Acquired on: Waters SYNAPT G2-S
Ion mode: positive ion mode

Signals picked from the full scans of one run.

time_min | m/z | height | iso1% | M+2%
4.62 | 180.976 | 3.3e2 | - | -
4.62 | 161.980 | 2.5e2 | - | -
4.62 | 420.963 | 1.9e2 | - | -
4.62 | 189.173 | 1.4e2 | - | -
4.62 | 480.976 | 1.3e2 | - | -
4.64 | 262.981 | 4.1e2 | - | -
4.64 | 550.624 | 3.2e2 | - | -
4.64 | 198.975 | 2.7e2 | - | -
4.64 | 685.188 | 1.6e2 | - | -
4.64 | 800.239 | 1.6e2 | - | -
4.64 | 208.165 | 1.4e2 | - | -
4.66 | 348.326 | 2.4e2 | - | -
4.66 | 273.166 | 2.0e2 | - | -
4.66 | 266.036 | 1.9e2 | - | -
4.66 | 128.954 | 1.4e2 | - | -
4.66 | 286.044 | 1.4e2 | - | -
4.66 | 209.173 | 1.4e2 | - | -
4.67 | 285.041 | 3.0e2 | - | -
4.67 | 129.139 | 3.0e2 | - | -
4.67 | 376.358 | 1.3e2 | - | -
4.69 | 242.984 | 4.0e2 | - | -
4.69 | 258.279 | 2.1e2 | - | -
4.71 | 136.931 | 2.6e2 | - | -
4.72 | 686.200 | 3.2e2 | - | -
4.72 | 171.148 | 2.9e2 | - | -
4.72 | 710.194 | 2.8e2 | - | -
4.72 | 762.203 | 1.8e2 | - | -
4.74 | 834.240 | 3.8e2 | - | -
4.74 | 280.096 | 2.0e2 | - | -
4.76 | 834.232 | 3.9e2 | - | -
4.76 | 194.154 | 2.6e2 | - | -
4.76 | 338.963 | 2.2e2 | - | -
4.76 | 711.216 | 1.4e2 | - | -
4.78 | 156.065 | 4.0e2 | - | -
4.78 | 199.180 | 1.8e2 | - | -
4.78 | 536.163 | 1.5e2 | - | -
4.79 | 278.953 | 1.9e2 | - | -
4.79 | 146.165 | 1.5e2 | - | -
4.79 | 383.000 | 1.3e2 | - | -
4.81 | 182.999 | 2.6e2 | - | -
4.83 | 226.105 | 3.0e2 | - | -
4.83 | 145.027 | 2.3e2 | - | -
4.83 | 551.630 | 1.9e2 | - | -
4.84 | 226.012 | 3.2e2 | - | -
4.84 | 687.199 | 2.4e2 | - | -
4.84 | 198.979 | 2.1e2 | - | -
4.87 | 217.103 | 3.5e2 | - | -
4.87 | 354.280 | 2.2e2 | - | -
4.89 | 404.991 | 3.0e2 | - | -
4.89 | 550.631 | 2.6e2 | - | -
4.89 | 715.159 | 2.0e2 | - | -
4.89 | 420.966 | 1.8e2 | - | -
4.91 | 186.996 | 4.3e2 | - | -
4.91 | 799.239 | 2.7e2 | - | -
4.91 | 326.374 | 1.4e2 | - | -
4.91 | 181.170 | 1.4e2 | - | -
4.92 | 329.004 | 4.2e2 | - | -
4.92 | 389.015 | 2.4e2 | - | -
4.92 | 112.112 | 2.3e2 | - | -
4.92 | 832.220 | 2.3e2 | - | -
4.92 | 164.930 | 1.3e2 | - | -
4.94 | 360.956 | 2.9e2 | - | -
4.94 | 220.970 | 1.6e2 | - | -
4.94 | 570.598 | 1.5e2 | - | -
4.96 | 359.240 | 2.9e2 | 34 | -
4.96 | 835.236 | 1.9e2 | - | -
4.96 | 399.248 | 1.7e2 | - | -
4.96 | 308.013 | 1.2e2 | - | -
4.98 | 346.308 | 2.4e2 | - | -
4.98 | 693.181 | 1.5e2 | - | -
4.98 | 261.133 | 1.2e2 | - | -
4.99 | 187.126 | 1.6e2 | - | -
5.01 | 800.242 | 2.6e2 | - | -
5.01 | 388.391 | 2.4e2 | - | -
5.03 | 241.274 | 3.7e2 | - | -
5.03 | 171.149 | 3.1e2 | - | -
5.03 | 247.166 | 2.1e2 | - | -
5.03 | 173.077 | 1.5e2 | - | -
5.03 | 143.038 | 1.5e2 | - | -
5.04 | 612.182 | 2.2e2 | - | -
5.04 | 207.124 | 1.9e2 | - | -
5.04 | 615.454 | 1.4e2 | - | -
5.08 | 217.105 | 3.0e2 | - | -
5.08 | 273.168 | 1.7e2 | - | -
5.08 | 332.936 | 1.3e2 | - | -
5.10 | 198.976 | 2.2e2 | - | -
5.10 | 429.237 | 1.5e2 | - | -
5.11 | 833.223 | 2.0e2 | - | -
5.11 | 231.124 | 1.4e2 | - | -
5.14 | 156.066 | 3.8e2 | - | -
5.14 | 375.214 | 1.5e2 | - | -
5.16 | 103.075 | 2.7e2 | - | -
5.16 | 157.170 | 2.1e2 | - | -
5.18 | 758.206 | 3.2e2 | - | -
5.18 | 834.245 | 2.3e2 | - | -
5.18 | 136.931 | 1.5e2 | - | -
5.19 | 306.303 | 2.6e2 | - | -
5.19 | 799.241 | 1.6e2 | - | -
5.21 | 515.537 | 3.9e2 | - | -
5.23 | 835.229 | 2.8e2 | - | -
5.23 | 686.185 | 2.7e2 | - | -
5.23 | 800.249 | 1.4e2 | - | -
5.24 | 711.212 | 2.2e2 | - | -
5.26 | 685.191 | 3.4e2 | - | -
5.26 | 262.980 | 2.0e2 | - | -
5.26 | 199.179 | 1.6e2 | - | -
5.26 | 102.968 | 1.5e2 | - | -
5.30 | 459.475 | 3.1e2 | - | -
5.30 | 832.225 | 2.6e2 | - | -
5.30 | 762.214 | 2.1e2 | - | -
5.31 | 226.107 | 3.3e2 | - | -
5.31 | 213.110 | 1.9e2 | - | -
5.31 | 100.076 | 1.2e2 | - | -
5.33 | 112.896 | 1.5e2 | - | -
5.35 | 256.966 | 2.5e2 | - | -
5.35 | 693.170 | 1.6e2 | - | -
5.36 | 240.988 | 2.5e2 | - | -
5.36 | 761.227 | 1.6e2 | - | -
5.36 | 125.107 | 1.3e2 | - | -
5.38 | 241.271 | 2.7e2 | - | -
5.38 | 226.181 | 2.0e2 | - | -
5.38 | 227.006 | 1.4e2 | - | -
5.41 | 348.324 | 3.0e2 | - | -
5.41 | 143.082 | 1.7e2 | - | -
5.41 | 526.430 | 1.4e2 | - | -
5.41 | 516.539 | 1.3e2 | - | -
5.43 | 189.114 | 1.2e2 | - | -
5.44 | 610.181 | 3.0e2 | - | -
5.44 | 359.238 | 2.7e2 | - | -
5.44 | 170.081 | 2.5e2 | - | -
5.46 | 194.117 | 4.3e2 | - | -
5.46 | 687.208 | 1.7e2 | - | -
5.46 | 159.008 | 1.6e2 | - | -
5.48 | 752.223 | 2.0e2 | - | -
5.50 | 285.338 | 1.8e2 | - | -
5.50 | 240.231 | 1.4e2 | - | -
5.50 | 161.981 | 1.2e2 | - | -
5.51 | 833.246 | 4.3e2 | 49 | -
5.51 | 268.300 | 3.8e2 | - | -
5.51 | 685.209 | 3.6e2 | - | -
5.51 | 731.136 | 1.2e2 | - | -
5.53 | 217.105 | 3.5e2 | - | -
5.53 | 170.083 | 2.7e2 | - | -
5.53 | 570.594 | 1.6e2 | - | -
5.55 | 133.064 | 2.7e2 | - | -
5.56 | 326.377 | 3.0e2 | - | -
5.56 | 611.184 | 2.2e2 | - | -
5.58 | 611.178 | 1.3e2 | - | -
5.60 | 188.176 | 2.3e2 | - | -
5.60 | 834.219 | 2.0e2 | - | -
5.60 | 836.228 | 2.0e2 | - | -
5.60 | 399.250 | 1.6e2 | - | -
5.62 | 550.621 | 1.8e2 | - | -
5.62 | 536.165 | 1.2e2 | - | -
5.63 | 833.248 | 2.6e2 | - | -
5.63 | 711.203 | 2.0e2 | - | -
5.63 | 209.170 | 1.2e2 | - | -
5.65 | 171.149 | 3.0e2 | - | -
5.65 | 213.114 | 1.8e2 | - | -
5.65 | 799.249 | 1.4e2 | - | -
5.65 | 835.253 | 1.3e2 | - | -
5.68 | 142.035 | 3.6e2 | - | -
5.68 | 459.476 | 3.0e2 | - | -
5.68 | 180.976 | 2.1e2 | - | -
5.68 | 800.245 | 2.0e2 | - | -
5.70 | 761.217 | 3.8e2 | 48 | -
5.70 | 181.169 | 2.1e2 | - | -
5.70 | 207.126 | 2.0e2 | - | -
5.70 | 283.172 | 1.4e2 | - | -
5.70 | 225.008 | 1.3e2 | - | -
5.71 | 298.146 | 4.0e2 | - | -
5.71 | 138.055 | 3.1e2 | - | -
5.71 | 258.279 | 2.5e2 | - | -
5.71 | 148.087 | 1.6e2 | - | -
5.71 | 376.357 | 1.6e2 | - | -
5.73 | 169.133 | 3.1e2 | - | -
5.73 | 194.154 | 2.6e2 | - | -
5.73 | 610.188 | 2.2e2 | - | -
5.73 | 241.269 | 2.2e2 | - | -
5.73 | 227.111 | 1.6e2 | - | -
5.73 | 375.212 | 1.5e2 | - | -
5.73 | 166.097 | 1.2e2 | - | -
5.73 | 551.632 | 1.2e2 | - | -
5.75 | 693.174 | 2.1e2 | - | -
5.75 | 271.166 | 1.9e2 | - | -
5.75 | 423.195 | 1.2e2 | - | -
5.76 | 346.312 | 2.4e2 | - | -
5.76 | 149.023 | 2.3e2 | - | -
5.76 | 231.124 | 1.5e2 | - | -
5.76 | 207.148 | 1.4e2 | - | -
5.76 | 753.235 | 1.4e2 | - | -
5.78 | 230.139 | 3.6e2 | - | -
5.78 | 247.167 | 2.1e2 | - | -
5.78 | 801.240 | 1.4e2 | - | -
5.78 | 835.224 | 1.3e2 | - | -
5.78 | 272.153 | 1.2e2 | - | -
5.80 | 140.003 | 3.1e2 | - | -
5.80 | 258.275 | 2.6e2 | - | -
5.80 | 187.126 | 1.4e2 | - | -
5.82 | 103.076 | 2.3e2 | - | -
5.83 | 799.242 | 1.7e2 | - | -
5.83 | 273.166 | 1.7e2 | - | -
5.83 | 688.195 | 1.2e2 | - | -
5.85 | 170.081 | 3.3e2 | - | -
5.85 | 179.036 | 1.7e2 | - | -
5.85 | 570.454 | 1.6e2 | - | -
5.85 | 195.121 | 1.5e2 | - | -
5.87 | 162.113 | 2.8e2 | - | -
5.87 | 165.113 | 2.6e2 | - | -
5.87 | 339.229 | 2.3e2 | - | -
5.87 | 236.149 | 2.2e2 | - | -
5.87 | 724.340 | 1.5e2 | - | -
5.87 | 315.083 | 1.5e2 | - | -
5.87 | 614.484 | 1.4e2 | - | -
5.88 | 129.102 | 2.3e2 | - | -
5.88 | 189.114 | 1.7e2 | - | -
5.88 | 799.254 | 1.3e2 | - | -
5.88 | 612.180 | 1.3e2 | - | -
5.90 | 199.180 | 1.8e2 | - | -
5.90 | 170.131 | 1.7e2 | - | -
5.90 | 516.540 | 1.5e2 | - | -
5.90 | 180.102 | 1.4e2 | - | -
5.92 | 685.191 | 2.4e2 | - | -
5.92 | 711.211 | 2.2e2 | - | -
5.95 | 159.009 | 1.8e2 | - | -
5.95 | 612.183 | 1.6e2 | - | -
5.96 | 280.097 | 2.0e2 | - | -
5.96 | 753.240 | 1.4e2 | - | -
5.98 | 610.179 | 3.0e2 | - | -
6.00 | 487.501 | 2.9e2 | - | -
6.00 | 388.390 | 2.3e2 | - | -
6.00 | 611.184 | 2.1e2 | - | -
6.00 | 693.179 | 2.1e2 | - | -
6.02 | 515.532 | 3.5e2 | - | -
6.02 | 612.173 | 1.7e2 | - | -
6.02 | 399.248 | 1.2e2 | - | -
6.03 | 759.205 | 2.4e2 | - | -
6.03 | 294.172 | 1.4e2 | - | -
6.03 | 801.250 | 1.2e2 | - | -
6.07 | 286.334 | 1.3e2 | - | -
6.08 | 173.078 | 1.6e2 | - | -
6.08 | 536.164 | 1.3e2 | - | -
6.10 | 306.308 | 2.5e2 | - | -
6.10 | 335.340 | 1.5e2 | - | -
6.12 | 212.238 | 2.7e2 | - | -
6.12 | 832.250 | 2.6e2 | - | -
6.12 | 688.194 | 1.7e2 | - | -
6.22 | 376.357 | 1.3e2 | - | -
6.22 | 752.256 | 1.2e2 | - | -
6.27 | 710.208 | 2.7e2 | - | -
6.28 | 834.231 | 4.1e2 | 74 | -
6.28 | 799.245 | 2.1e2 | 82 | 55
6.28 | 226.178 | 1.3e2 | - | -
6.30 | 354.288 | 1.8e2 | - | -
6.30 | 129.139 | 1.4e2 | - | -
6.30 | 180.903 | 1.3e2 | - | -
6.32 | 752.227 | 2.5e2 | - | -
6.32 | 551.628 | 1.3e2 | - | -
6.32 | 332.353 | 1.3e2 | - | -
6.34 | 711.205 | 2.0e2 | - | -
6.34 | 213.240 | 1.3e2 | - | -
6.35 | 761.229 | 2.1e2 | - | -
6.35 | 832.219 | 1.5e2 | - | -
6.35 | 311.162 | 1.2e2 | - | -
6.37 | 208.172 | 4.1e2 | - | -
6.37 | 112.112 | 1.4e2 | - | -
6.39 | 834.238 | 4.3e2 | - | -
6.39 | 148.087 | 1.6e2 | - | -
6.39 | 612.177 | 1.4e2 | - | -
6.39 | 711.221 | 1.3e2 | - | -
6.42 | 125.026 | 2.2e2 | - | -
6.42 | 611.181 | 2.0e2 | - | -
6.42 | 375.216 | 1.5e2 | - | -
6.42 | 810.377 | 1.2e2 | - | -
6.42 | 161.978 | 1.2e2 | - | -
6.44 | 459.471 | 3.4e2 | - | -
6.44 | 271.165 | 1.5e2 | - | -
6.46 | 570.451 | 1.2e2 | - | -
6.48 | 241.269 | 3.3e2 | - | -
6.48 | 280.093 | 1.7e2 | - | -
6.52 | 762.215 | 3.2e2 | - | -
6.52 | 125.071 | 1.2e2 | - | -
6.54 | 129.102 | 2.1e2 | - | -
6.54 | 207.124 | 1.7e2 | - | -
6.54 | 309.163 | 1.3e2 | - | -
6.54 | 332.904 | 1.3e2 | - | -
6.55 | 487.507 | 2.4e2 | - | -
6.55 | 375.096 | 1.9e2 | - | -
6.55 | 299.150 | 1.7e2 | - | -
6.57 | 610.181 | 3.4e2 | - | -
6.57 | 236.149 | 2.7e2 | - | -
6.57 | 230.247 | 1.9e2 | - | -
6.59 | 687.188 | 1.4e2 | - | -
6.59 | 349.327 | 1.2e2 | - | -
6.60 | 515.534 | 4.3e2 | - | -
6.60 | 836.231 | 1.4e2 | - | -
6.62 | 752.233 | 3.2e2 | - | -
6.62 | 761.225 | 1.4e2 | - | -
6.64 | 354.284 | 2.6e2 | - | -
6.64 | 170.128 | 2.4e2 | - | -
6.64 | 346.306 | 2.0e2 | - | -
6.64 | 834.253 | 1.3e2 | - | -
6.66 | 834.231 | 3.7e2 | - | -
6.66 | 362.363 | 2.7e2 | - | -
6.67 | 376.358 | 1.8e2 | - | -
6.67 | 146.165 | 1.5e2 | - | -
6.67 | 612.183 | 1.3e2 | - | -
6.69 | 687.198 | 2.6e2 | - | -
6.71 | 611.182 | 2.0e2 | - | -
6.71 | 753.219 | 1.3e2 | - | -
6.75 | 165.112 | 2.7e2 | - | -
6.75 | 213.112 | 2.4e2 | - | -
6.75 | 487.497 | 1.2e2 | - | -
6.77 | 230.140 | 3.6e2 | - | -
6.77 | 170.129 | 2.6e2 | - | -
6.77 | 149.022 | 2.1e2 | - | -
6.77 | 181.170 | 1.4e2 | - | -
6.77 | 273.166 | 1.4e2 | - | -
6.77 | 761.204 | 1.4e2 | - | -
6.79 | 169.133 | 3.0e2 | - | -
6.79 | 833.225 | 2.8e2 | - | -
6.79 | 693.174 | 2.2e2 | - | -
6.79 | 752.221 | 1.5e2 | - | -
6.79 | 375.098 | 1.4e2 | - | -
6.80 | 217.104 | 2.9e2 | - | -
6.80 | 199.179 | 2.2e2 | - | -
6.82 | 175.132 | 2.6e2 | - | -
6.82 | 125.107 | 2.1e2 | - | -
6.82 | 429.240 | 1.3e2 | - | -
6.84 | 760.207 | 2.9e2 | - | -
6.84 | 799.236 | 1.5e2 | - | -
6.86 | 362.367 | 4.4e2 | - | -
6.87 | 150.112 | 1.6e2 | - | -
6.87 | 399.247 | 1.6e2 | - | -
6.87 | 693.185 | 1.2e2 | - | -
6.89 | 254.101 | 3.4e2 | - | -
6.89 | 170.081 | 2.9e2 | - | -
6.89 | 170.127 | 2.9e2 | - | -
6.89 | 209.152 | 1.2e2 | - | -
6.91 | 268.300 | 3.0e2 | - | -
6.91 | 835.242 | 2.0e2 | - | -
6.92 | 299.147 | 2.6e2 | - | -
6.92 | 173.078 | 1.2e2 | - | -
6.94 | 271.165 | 1.6e2 | - | -
6.94 | 515.525 | 1.2e2 | - | -
6.96 | 241.271 | 2.8e2 | - | -
6.96 | 376.354 | 1.6e2 | - | -
6.96 | 281.051 | 1.4e2 | - | -
6.96 | 423.197 | 1.3e2 | - | -
6.96 | 413.264 | 1.2e2 | - | -
6.98 | 171.149 | 3.6e2 | - | -
6.98 | 687.194 | 3.0e2 | - | -
6.98 | 236.148 | 2.8e2 | - | -
6.98 | 182.189 | 2.4e2 | - | -
6.98 | 227.111 | 1.9e2 | - | -
6.98 | 112.112 | 1.5e2 | - | -
6.99 | 111.091 | 4.5e2 | - | -
6.99 | 515.534 | 2.5e2 | - | -
6.99 | 280.096 | 2.4e2 | - | -
6.99 | 752.240 | 2.2e2 | - | -
6.99 | 148.086 | 1.6e2 | - | -
6.99 | 330.202 | 1.5e2 | - | -
6.99 | 140.002 | 1.3e2 | - | -
7.02 | 835.231 | 3.0e2 | - | -
7.02 | 142.035 | 2.6e2 | - | -
7.02 | 299.151 | 1.9e2 | - | -
7.02 | 275.105 | 1.6e2 | - | -
7.04 | 348.323 | 2.9e2 | 37 | -
7.06 | 686.191 | 3.3e2 | - | -
7.06 | 144.102 | 2.2e2 | - | -
7.07 | 175.134 | 1.5e2 | - | -
7.07 | 332.957 | 1.2e2 | - | -
7.11 | 711.203 | 2.0e2 | - | -
7.11 | 103.075 | 1.9e2 | - | -
7.11 | 242.283 | 1.4e2 | - | -
7.16 | 226.180 | 1.6e2 | - | -
7.18 | 686.199 | 4.2e2 | - | -
7.18 | 753.236 | 1.7e2 | - | -
7.18 | 685.185 | 1.6e2 | - | -
7.19 | 180.905 | 1.4e2 | - | -
7.19 | 195.122 | 1.2e2 | - | -
7.21 | 761.223 | 2.3e2 | - | -
7.21 | 166.097 | 1.6e2 | - | -
7.21 | 187.126 | 1.3e2 | - | -
7.23 | 833.246 | 3.9e2 | - | -
7.23 | 354.284 | 2.3e2 | - | -
7.23 | 173.077 | 1.3e2 | - | -
7.24 | 611.181 | 2.3e2 | - | -
7.24 | 196.876 | 1.5e2 | - | -
7.26 | 199.190 | 1.4e2 | - | -
7.29 | 687.204 | 2.5e2 | - | -
7.29 | 150.113 | 1.7e2 | - | -
7.29 | 271.164 | 1.4e2 | - | -
7.29 | 125.107 | 1.2e2 | - | -
7.31 | 207.123 | 1.9e2 | - | -
7.31 | 423.199 | 1.7e2 | - | -
7.31 | 429.237 | 1.7e2 | - | -
7.31 | 126.021 | 1.5e2 | - | -
7.32 | 241.273 | 3.5e2 | - | -
7.32 | 171.150 | 3.1e2 | - | -
